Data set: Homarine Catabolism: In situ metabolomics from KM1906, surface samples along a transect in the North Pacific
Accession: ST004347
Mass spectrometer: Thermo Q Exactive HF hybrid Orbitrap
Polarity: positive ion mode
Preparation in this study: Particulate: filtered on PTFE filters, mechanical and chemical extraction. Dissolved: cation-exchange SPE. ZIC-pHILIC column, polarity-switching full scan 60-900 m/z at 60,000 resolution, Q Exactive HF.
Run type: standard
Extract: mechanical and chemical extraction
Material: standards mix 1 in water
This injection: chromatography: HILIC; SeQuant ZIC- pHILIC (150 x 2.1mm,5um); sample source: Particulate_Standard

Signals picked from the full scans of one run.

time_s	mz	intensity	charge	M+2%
896	439.994	3.0e4	-	-
896	199.053	2.8e4	-	-
896	302.998	2.7e4	-	-
896	67.042	2.6e4	-	-
896	499.952	2.5e4	-	-
896	626.909	2.4e4	-	-
897	144.052	4.4e4	-	-
897	211.097	3.3e4	-	-
897	115.087	2.5e4	-	-
898	101.028	3.5e4	-	-
898	142.123	3.3e4	-	-
898	327.001	2.6e4	-	-
898	180.073	2.5e4	-	-
899	167.107	4.5e4	-	-
899	179.054	3.0e4	-	-
900	144.031	3.0e4	-	-
900	215.019	2.8e4	-	-
900	454.961	3.9e4	-	-
900	343.154	3.6e4	-	-
900	370.991	2.9e4	-	-
900	197.995	2.5e4	-	-
900	234.185	2.5e4	-	-
901	239.964	2.9e4	-	-
901	137.056	2.6e4	-	-
901	212.938	2.4e4	-	-
903	86.061	1.2e5	-	-
903	105.114	3.5e4	-	-
904	91.030	5.2e4	-	-
904	192.954	3.3e4	-	-
905	73.065	3.1e4	-	-
905	198.185	2.5e4	-	-
907	87.056	2.8e4	-	-
908	95.546	5.1e4	-	-
908	227.242	5.0e4	-	-
908	101.028	3.9e4	-	-
908	99.041	2.6e4	-	-
908	329.964	2.5e4	-	-
909	232.984	4.7e4	-	-
909	353.936	4.4e4	-	-
909	118.123	2.9e4	-	-
909	214.971	2.8e4	-	-
909	123.914	2.5e4	-	-
910	154.948	4.0e4	-	-
910	106.114	3.5e4	-	-
910	254.999	3.0e4	-	-
910	500.949	2.9e4	-	-
910	183.078	2.8e4	-	-
912	227.244	5.0e4	-	-
912	126.035	4.2e4	-	-
912	415.982	3.2e4	-	-
912	83.039	2.9e4	-	-
913	99.067	3.5e4	-	-
913	140.067	3.1e4	-	-
914	140.082	3.0e4	-	-
914	228.019	2.7e4	-	-
915	73.532	1.0e5	-	-
915	183.033	4.0e4	-	-
915	240.142	2.9e4	-	-
916	172.153	3.1e4	-	-
917	217.107	7.6e4	-	-
917	230.140	3.2e4	-	-
918	94.066	8.0e4	-	-
918	118.123	3.5e4	-	-
919	159.022	1.1e5	-	-
919	85.051	9.3e4	-	-
919	137.057	9.1e4	-	-
919	324.077	8.5e4	-	-
919	216.095	8.4e4	-	-
919	96.056	8.2e4	-	-
919	320.109	8.1e4	-	-
919	77.039	8.0e4	-	-
919	98.072	6.7e4	-	-
919	69.045	6.1e4	-	-
919	136.062	5.6e4	-	-
919	101.028	5.4e4	-	-
919	165.051	4.6e4	-	-
919	113.046	4.5e4	-	-
919	84.056	4.3e4	-	-
919	122.072	3.2e4	-	-
919	243.017	3.0e4	-	-
919	106.038	2.5e4	-	-
919	125.071	1.1e5	-	-
919	127.073	9.3e4	-	-
919	96.045	8.8e4	-	-
919	137.984	7.1e4	-	-
919	99.056	6.2e4	-	-
919	120.056	6.0e4	-	-
919	227.237	5.3e4	-	-
919	107.061	4.7e4	-	-
919	70.041	4.7e4	-	-
919	352.980	3.8e4	-	-
919	97.051	3.6e4	-	-
919	171.138	3.3e4	-	-
919	199.054	2.7e4	-	-
920	125.020	9.4e4	-	-
920	97.040	8.8e4	-	-
920	167.107	3.1e4	-	-
920	164.136	2.8e4	-	-
920	106.065	2.8e4	-	-
921	86.097	6.1e4	-	-
